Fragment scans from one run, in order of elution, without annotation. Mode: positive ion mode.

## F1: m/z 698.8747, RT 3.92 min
70.0664 ... 6
86.0976 ... 13
131.1206 ... 7
155.0819 ... 42
156.0871 ... 6
256.1261 ... 17
284.1222 ... 100
285.1248 ... 13
286.1283 ... 5
369.2098 ... 22
385.7120 ... 5
396.2298 ... 6
397.2068 ... 23
398.2130 ... 11
414.2332 ... 35
415.2343 ... 8
442.7280 ... 8
443.2302 ... 5
492.2572 ... 6
528.2914 ... 7
622.0197 ... 7
633.8109 ... 5
644.0005 ... 6
657.3213 ... 18
658.3320 ... 7

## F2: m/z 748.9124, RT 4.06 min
86.0966 ... 12
155.0800 ... 13
185.1656 ... 11
256.1288 ... 16
284.1238 ... 100
285.1245 ... 16
300.1568 ... 7
369.2151 ... 16
383.1942 ... 8
385.7125 ... 7
397.2068 ... 34
398.2047 ... 11
399.2271 ... 7
442.7215 ... 8
443.2296 ... 6
468.2762 ... 12
492.2628 ... 15
496.2722 ... 12
513.3011 ... 23
514.3054 ... 7
622.0396 ... 6
625.8112 ... 9
633.8168 ... 8
634.3265 ... 11
634.8250 ... 6
657.3179 ... 11
690.3651 ... 15
690.8611 ... 15

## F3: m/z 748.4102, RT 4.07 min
86.0971 ... 8
155.0820 ... 21
156.0851 ... 7
185.1627 ... 10
186.1237 ... 7
230.1845 ... 6
244.1277 ... 9
256.1274 ... 18
284.1226 ... 100
285.1238 ... 18
369.2123 ... 16
370.2188 ... 11
383.1919 ... 9
397.2075 ... 45
398.2145 ... 7
442.7247 ... 9
468.2819 ... 8
492.2646 ... 9
496.2739 ... 14
497.2779 ... 7
513.3030 ... 23
528.2806 ... 7
633.8243 ... 14
634.3198 ... 8
657.3160 ... 8
690.3539 ... 12
690.8637 ... 8
705.9753 ... 7

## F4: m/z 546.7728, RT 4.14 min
70.0661 ... 9
141.0986 ... 29
143.1171 ... 14
166.0862 ... 15
169.0965 ... 100
170.0988 ... 10
171.1107 ... 10
183.1484 ... 28
188.0680 ... 8
211.1434 ... 54
240.1694 ... 13
254.1874 ... 4
265.1530 ... 24
266.1568 ... 5
268.1648 ... 54
269.1628 ... 12
282.1793 ... 47
283.1867 ... 8
353.2540 ... 19
354.2542 ... 7
381.2488 ... 22
382.2491 ... 7
416.2346 ... 4
433.2458 ... 60
434.2462 ... 16

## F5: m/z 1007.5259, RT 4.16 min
173.0919 ... 17
189.1230 ... 27
201.1225 ... 38
229.1165 ... 64
243.1343 ... 30
272.1226 ... 16
290.1706 ... 18
324.1869 ... 17
329.1812 ... 18
330.1653 ... 19
342.2024 ... 39
343.1638 ... 16
377.2029 ... 20
437.2417 ... 19
471.2432 ... 38
472.2516 ... 21
478.2490 ... 33
540.2690 ... 29
551.2788 ... 15
558.2762 ... 100
559.2808 ... 26
705.3815 ... 34
718.8674 ... 18
768.3990 ... 20
819.4285 ... 15
939.4800 ... 36
939.9827 ... 28
940.4863 ... 20

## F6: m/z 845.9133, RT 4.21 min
70.0649 ... 6
159.0919 ... 5
183.1483 ... 100
184.1513 ... 9
188.0701 ... 17
189.0723 ... 5
205.0976 ... 12
211.1424 ... 57
212.1465 ... 8
268.1646 ... 14
318.1815 ... 18
355.1977 ... 8
415.2317 ... 56
416.2344 ... 22
484.2404 ... 5
546.2667 ... 5
547.2746 ... 6
563.7711 ... 6
572.7781 ... 6
598.2841 ... 9
638.3034 ... 6
677.8323 ... 9
686.8254 ... 8
687.3237 ... 7
743.3641 ... 12
743.8601 ... 6
814.3481 ... 5
845.9138 ... 68

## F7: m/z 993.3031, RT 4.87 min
169.1309 ... 13
173.1274 ... 14
197.1258 ... 25
226.1176 ... 29
244.1651 ... 14
296.1946 ... 45
340.1636 ... 41
341.1631 ... 12
395.2640 ... 27
425.2484 ... 13
453.2443 ... 54
455.2635 ... 12
537.2991 ... 16
538.3055 ... 14
540.2776 ... 24
583.3240 ... 30
635.3565 ... 18
638.3480 ... 35
639.3499 ... 13
653.3637 ... 100
654.3647 ... 44
761.7455 ... 41
762.0817 ... 70
762.4175 ... 37
762.7504 ... 31
763.0905 ... 12
834.4766 ... 19
933.5450 ... 28

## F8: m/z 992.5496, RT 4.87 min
197.1290 ... 25
226.1196 ... 16
244.1658 ... 20
296.1961 ... 46
340.1588 ... 31
395.2585 ... 17
453.2475 ... 61
454.2431 ... 13
455.2659 ... 12
537.3002 ... 14
540.2766 ... 20
545.7950 ... 17
583.3262 ... 25
620.3470 ... 15
635.3531 ... 23
636.3359 ... 18
638.3537 ... 39
639.3577 ... 24
653.3630 ... 100
654.3617 ... 50
761.7450 ... 67
762.0811 ... 49
762.4199 ... 34
762.7491 ... 34
763.0891 ... 13
834.4722 ... 19
933.5433 ... 19
934.5501 ... 13

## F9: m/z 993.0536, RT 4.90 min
169.1328 ... 20
197.1276 ... 31
226.1187 ... 19
244.1655 ... 29
296.1964 ... 43
340.1594 ... 44
341.1615 ... 14
395.2644 ... 21
425.2508 ... 17
453.2443 ... 56
454.2528 ... 23
455.2620 ... 17
537.3001 ... 16
545.8033 ... 18
583.3252 ... 22
620.3376 ... 16
625.3664 ... 16
635.3539 ... 35
638.3497 ... 31
639.3583 ... 15
653.3596 ... 100
654.3631 ... 39
760.4351 ... 14
761.7488 ... 59
762.0815 ... 53
762.4124 ... 37
762.7479 ... 21
834.4725 ... 19

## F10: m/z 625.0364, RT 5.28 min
393.9696 ... 2
475.9924 ... 2
477.9886 ... 4
540.0056 ... 11
558.0165 ... 4
622.0289 ... 100
623.0316 ... 17

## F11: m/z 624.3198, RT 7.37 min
393.9705 ... 2
475.9938 ... 2
477.9892 ... 4
540.0063 ... 11
558.0172 ... 4
622.0294 ... 100

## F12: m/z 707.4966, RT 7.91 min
184.0727 ... 15
644.0031 ... 5
707.4943 ... 100

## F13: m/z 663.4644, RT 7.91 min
184.0714 ... 16
622.0300 ... 16
663.4641 ... 100

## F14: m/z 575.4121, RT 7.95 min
575.3420 ... 5
575.4156 ... 100

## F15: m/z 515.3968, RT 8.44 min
95.0853 ... 3
112.0278 ... 21
121.0340 ... 5
131.0000 ... 10
149.0120 ... 11
167.0261 ... 5
203.1272 ... 4
212.1367 ... 3
223.0479 ... 25
231.1421 ... 58
239.2332 ... 5
240.1457 ... 13
295.1938 ... 7
313.2042 ... 22
313.2722 ... 9
314.2065 ... 6
314.2724 ... 2
331.2150 ... 38
332.2168 ... 6
349.2253 ... 4
350.2565 ... 100
350.7606 ... 45
351.2609 ... 13
352.2535 ... 3
359.2642 ... 3
387.2436 ... 34
388.2421 ... 7
405.2494 ... 13

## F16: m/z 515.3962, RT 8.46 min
112.0269 ... 20
121.0336 ... 7
131.0021 ... 13
149.0125 ... 14
167.0212 ... 8
223.0467 ... 24
231.1421 ... 47
240.1430 ... 8
252.1534 ... 4
295.1903 ... 9
296.1931 ... 3
313.2038 ... 19
313.2742 ... 10
314.2098 ... 8
331.1669 ... 5
331.2150 ... 42
332.2178 ... 8
350.2577 ... 100
350.7593 ... 54
351.2607 ... 11
359.2648 ... 7
369.2307 ... 5
387.2439 ... 34
388.2448 ... 8
405.2509 ... 12
406.2525 ... 5

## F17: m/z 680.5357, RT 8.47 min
231.1415 ... 2
350.2572 ... 10
350.7593 ... 4
353.2658 ... 100
354.2692 ... 14

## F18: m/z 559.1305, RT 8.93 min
223.0612 ... 8
224.0607 ... 5
225.0573 ... 7
226.0457 ... 4
227.0441 ... 3
283.0423 ... 2
285.0081 ... 4
286.0081 ... 3
287.0054 ... 4
299.0632 ... 5
300.0604 ... 4
301.0593 ... 7
355.0678 ... 5
356.0632 ... 2
357.0704 ... 16
358.0718 ... 3
373.0919 ... 3
559.1317 ... 100

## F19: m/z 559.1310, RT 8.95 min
91.0614 ... 4
223.0631 ... 8
224.0640 ... 6
225.0614 ... 6
226.0465 ... 4
227.0410 ... 4
285.0073 ... 8
287.0069 ... 6
299.0605 ... 7
300.0627 ... 4
301.0585 ... 6
355.0691 ... 4
357.0695 ... 12
559.1333 ... 100

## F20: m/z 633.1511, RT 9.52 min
223.0623 ... 7
224.0641 ... 4
225.0529 ... 6
227.0379 ... 2
266.9990 ... 2
269.0048 ... 2
283.0458 ... 2
285.0095 ... 5
286.0068 ... 4
287.0065 ... 4
299.0656 ... 5
300.0622 ... 3
301.0590 ... 7
355.0698 ... 9
356.0688 ... 9
357.0677 ... 17
358.0694 ... 6
359.0325 ... 1
361.0254 ... 4
362.0216 ... 3
373.0966 ... 4
374.0984 ... 2
633.1515 ... 100

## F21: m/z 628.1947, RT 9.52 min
73.0481 ... 7
149.0437 ... 11
167.0545 ... 9
223.0612 ... 49
224.0639 ... 10
225.0434 ... 21
227.0342 ... 5
266.9978 ... 6
281.0504 ... 17
285.0097 ... 40
286.0092 ... 7
287.0048 ... 6
297.0804 ... 11
299.0610 ... 56
300.0609 ... 15
301.0549 ... 5
341.0157 ... 10
355.0697 ... 100
356.0688 ... 31
357.0672 ... 20
359.0281 ... 27
360.0279 ... 12
361.0253 ... 6
371.1018 ... 22
372.1006 ... 7
373.0834 ... 6
429.0885 ... 11
430.0902 ... 5

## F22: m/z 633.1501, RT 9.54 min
223.0617 ... 7
224.0646 ... 12
225.0559 ... 10
226.0424 ... 5
287.0111 ... 8
299.0630 ... 8
300.0585 ... 5
301.0605 ... 12
355.0692 ... 9
356.0662 ... 6
357.0633 ... 15
358.0607 ... 6
373.0946 ... 8
493.4369 ... 5
633.1492 ... 100

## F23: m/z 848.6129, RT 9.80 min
184.0712 ... 35
185.0734 ... 4
236.2354 ... 3
238.2535 ... 13
250.2523 ... 100
251.2561 ... 16
252.2633 ... 4
256.2629 ... 5
264.2668 ... 9
268.2635 ... 29
269.2685 ... 3
476.4818 ... 3
477.4879 ... 2
488.4850 ... 16
489.4805 ... 6
490.5001 ... 3
506.4937 ... 60
507.4951 ... 23
508.5015 ... 5
577.5200 ... 5
661.6102 ... 3
668.5472 ... 3
830.5997 ... 12
831.6073 ... 9
832.6046 ... 4
845.6970 ... 4

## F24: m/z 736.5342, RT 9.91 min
184.0716 ... 33
575.5004 ... 4
736.5314 ... 100

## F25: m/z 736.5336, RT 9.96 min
184.0723 ... 10
734.5593 ... 2
736.5338 ... 100

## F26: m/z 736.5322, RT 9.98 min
184.0724 ... 21
185.0777 ... 4
736.5332 ... 100

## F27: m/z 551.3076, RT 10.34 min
80.9480 ... 63
282.2857 ... 35
327.2490 ... 66
349.2366 ... 33
493.3516 ... 100

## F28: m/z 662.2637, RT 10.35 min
127.1080 ... 6
184.0737 ... 9
195.0857 ... 3
327.2517 ... 21
328.2596 ... 9
349.2358 ... 15
350.2315 ... 5
493.3490 ... 100
494.3542 ... 30
495.3545 ... 4
521.4537 ... 12

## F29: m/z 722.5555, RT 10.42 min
184.0731 ... 1
493.3608 ... 1
722.5550 ... 100

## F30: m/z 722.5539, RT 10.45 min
184.0747 ... 3
539.5283 ... 3
540.5312 ... 2
722.5557 ... 100

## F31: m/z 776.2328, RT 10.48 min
149.0444 ... 7
167.0545 ... 7
184.0728 ... 24
223.0630 ... 30
225.0459 ... 7
281.0524 ... 11
285.0077 ... 24
286.0106 ... 6
297.0805 ... 12
299.0613 ... 44
300.0603 ... 13
301.0549 ... 6
341.0160 ... 15
355.0696 ... 100
356.0699 ... 29
357.0667 ... 22
359.0274 ... 36
360.0289 ... 8
361.0247 ... 6
371.1010 ... 41
372.0979 ... 12
373.0935 ... 7
415.0357 ... 6
429.0876 ... 19
430.0900 ... 8
445.1213 ... 7
507.3652 ... 12
508.3720 ... 7

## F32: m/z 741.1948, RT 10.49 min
147.0639 ... 8
149.0449 ... 33
150.0452 ... 7
167.0547 ... 36
221.0831 ... 13
225.0419 ... 26
239.0956 ... 26
240.0955 ... 9
281.0483 ... 23
285.0108 ... 9
299.0610 ... 100
300.0666 ... 18
301.0645 ... 11
341.0201 ... 13
344.9789 ... 18
345.9718 ... 13
355.0713 ... 18
356.0718 ... 15
359.0247 ... 51
360.0298 ... 22
361.0279 ... 16
415.0374 ... 34
416.0345 ... 10
417.0412 ... 7
429.0910 ... 10
503.1096 ... 11
507.3676 ... 14
603.5398 ... 9

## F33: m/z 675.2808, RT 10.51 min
141.1265 ... 6
184.0725 ... 76
185.0750 ... 8
327.2537 ... 5
341.2702 ... 21
342.2682 ... 5
349.2376 ... 4
363.2553 ... 14
364.2564 ... 4
507.3646 ... 100
508.3695 ... 39
509.3665 ... 9
575.5045 ... 4

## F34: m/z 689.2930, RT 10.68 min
127.1096 ... 4
195.0885 ... 49
327.2536 ... 6
349.2377 ... 6
355.2821 ... 12
356.2897 ... 5
377.2639 ... 6
521.3802 ... 100
522.3889 ... 28
523.3854 ... 4
547.4701 ... 8
548.4713 ... 4

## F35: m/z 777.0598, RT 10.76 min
109.1006 ... 3
127.1108 ... 19
128.1148 ... 3
155.1427 ... 9
184.0734 ... 6
201.1482 ... 2
327.2526 ... 50
328.2539 ... 10
355.2840 ... 100
356.2879 ... 21
447.2219 ... 2

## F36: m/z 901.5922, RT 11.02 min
229.1393 ... 3
236.2368 ... 3
551.5055 ... 5
577.5188 ... 14
578.5202 ... 4
591.3668 ... 4
649.4139 ... 5
881.5901 ... 3
901.6005 ... 100

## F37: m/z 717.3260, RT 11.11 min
155.1411 ... 5
195.0879 ... 30
355.2835 ... 11
356.2813 ... 7
377.2701 ... 9
378.2647 ... 5
383.3236 ... 7
405.2977 ... 9
549.4154 ... 100
550.4149 ... 40
551.4216 ... 7
715.5591 ... 5

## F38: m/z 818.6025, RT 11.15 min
85.1015 ... 5
127.1093 ... 7
155.1430 ... 16
355.2851 ... 100
356.2904 ... 23
383.3144 ... 34
384.3215 ... 6

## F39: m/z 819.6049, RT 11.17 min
127.1101 ... 10
155.1430 ... 16
355.2839 ... 100
356.2864 ... 21
383.3153 ... 48
384.3206 ... 10
385.3234 ... 3
601.3687 ... 3

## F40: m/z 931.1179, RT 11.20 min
533.3342 ... 3
591.3608 ... 3
707.4573 ... 4
823.5425 ... 3
928.6654 ... 5
931.1212 ... 100

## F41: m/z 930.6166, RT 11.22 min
533.3180 ... 4
577.5176 ... 18
578.5267 ... 7
603.5366 ... 10
651.4493 ... 3
927.8093 ... 5
928.6730 ... 9
930.6171 ... 100

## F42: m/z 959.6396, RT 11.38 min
533.3240 ... 3
649.4248 ... 4
955.6799 ... 4
957.1647 ... 3
959.6393 ... 100

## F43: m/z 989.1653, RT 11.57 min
987.1911 ... 5
989.1633 ... 100

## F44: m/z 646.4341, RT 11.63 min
90.9782 ... 5
137.1333 ... 5
383.3169 ... 31
384.3178 ... 5
405.2957 ... 14
577.3790 ... 4
577.4448 ... 100
578.4485 ... 27
579.4561 ... 10

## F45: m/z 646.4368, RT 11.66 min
90.9754 ... 5
155.1399 ... 5
383.3171 ... 27
405.2983 ... 13
406.3021 ... 3
577.4435 ... 100
578.4470 ... 29
579.4502 ... 7

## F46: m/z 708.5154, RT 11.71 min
439.2048 ... 9
440.2107 ... 4
495.2656 ... 57
496.2706 ... 26
497.2722 ... 4
551.3271 ... 88
552.3321 ... 42
553.3314 ... 8
607.2834 ... 2
607.3920 ... 100
608.3951 ... 48
609.3987 ... 10
663.4534 ... 86
664.4573 ... 47
665.4590 ... 9
705.7982 ... 4

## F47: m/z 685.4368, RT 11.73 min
685.4370 ... 100

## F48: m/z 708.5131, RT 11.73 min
439.2039 ... 11
440.2075 ... 3
495.2666 ... 75
496.2697 ... 22
497.2736 ... 3
551.3289 ... 92
552.3342 ... 34
553.3366 ... 7
607.3918 ... 100
608.3967 ... 46
609.3969 ... 10
663.4551 ... 91
664.4580 ... 45
665.4620 ... 8
708.5101 ... 3

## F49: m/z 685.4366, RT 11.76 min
685.4372 ... 100

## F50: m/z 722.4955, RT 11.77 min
495.2657 ... 7
496.2699 ... 2
551.3297 ... 9
552.3309 ... 4
577.4090 ... 5
607.3904 ... 8
608.3962 ... 3
663.4545 ... 5
664.4556 ... 3
685.4364 ... 100
686.4396 ... 28

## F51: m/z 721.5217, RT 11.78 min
327.2530 ... 3
355.2826 ... 2
439.2026 ... 2
495.2657 ... 12
496.2675 ... 3
551.3283 ... 12
552.3325 ... 3
577.4080 ... 5
578.4126 ... 2
607.3905 ... 11
608.3944 ... 5
663.4527 ... 9
664.4593 ... 4
685.4359 ... 100
686.4390 ... 11
721.5204 ... 22

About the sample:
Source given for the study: food metagenome
MS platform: maXis
Preparation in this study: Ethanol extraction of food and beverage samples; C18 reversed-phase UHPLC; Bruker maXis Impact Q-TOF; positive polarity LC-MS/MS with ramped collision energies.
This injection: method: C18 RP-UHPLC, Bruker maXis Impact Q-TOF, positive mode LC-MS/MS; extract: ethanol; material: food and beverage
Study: Global Foodomics dataset 3500
